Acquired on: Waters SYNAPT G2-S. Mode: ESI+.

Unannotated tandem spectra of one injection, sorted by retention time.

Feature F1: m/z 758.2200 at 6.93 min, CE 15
Tall [30-100%]: 147.066, 184.074, 281.050, 341.020. Medium [10-30%]: 207.031, 221.085, 282.048, 415.036, 475.169, 503.109.

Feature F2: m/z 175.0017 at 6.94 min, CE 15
Tall [30-100%]: 103.051, 106.067, 107.035, 130.065, 134.045, 134.049, 139.035, 164.089.

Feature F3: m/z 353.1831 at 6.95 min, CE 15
Tall [30-100%]: 196.074. Medium [10-30%]: 197.077. Short [0-10%]: 198.072, 250.969, 267.000.

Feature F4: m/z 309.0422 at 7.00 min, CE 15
Tall [30-100%]: 110.060, 110.072, 114.091, 129.105, 149.100, 154.052, 186.100, 186.106, 190.143, 235.135.

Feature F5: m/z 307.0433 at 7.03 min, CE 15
Tall [30-100%]: 115.052, 120.083, 123.090, 142.891, 152.072, 223.059, 235.857, 250.969, 252.802, 272.166.

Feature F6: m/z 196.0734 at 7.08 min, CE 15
Tall [30-100%]: 196.073. Medium [10-30%]: 109.057, 123.096, 152.087, 164.042. Short [0-10%]: 111.056, 122.085, 140.050, 170.083, 176.112.

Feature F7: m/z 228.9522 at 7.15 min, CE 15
Tall [30-100%]: 108.069, 121.078, 122.024, 137.059, 147.983, 181.079, 190.989, 208.995, 215.117, 215.148.

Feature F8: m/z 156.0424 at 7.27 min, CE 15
Tall [30-100%]: 130.066, 156.041. Medium [10-30%]: 116.073, 127.057, 140.109.

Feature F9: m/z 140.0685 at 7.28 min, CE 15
Tall [30-100%]: 102.057, 103.052, 109.054, 113.030, 115.058, 140.066.

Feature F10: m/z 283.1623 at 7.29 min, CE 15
Tall [30-100%]: 135.030, 152.057, 166.084. Medium [10-30%]: 110.035, 140.069, 153.059. Short [0-10%]: 167.087.

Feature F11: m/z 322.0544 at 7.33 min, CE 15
Tall [30-100%]: 121.088, 132.027, 144.068, 158.098, 164.070, 165.008, 174.010, 201.025, 248.987, 279.174.

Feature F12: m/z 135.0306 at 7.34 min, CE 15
Tall [30-100%]: 110.033, 110.038, 119.035.
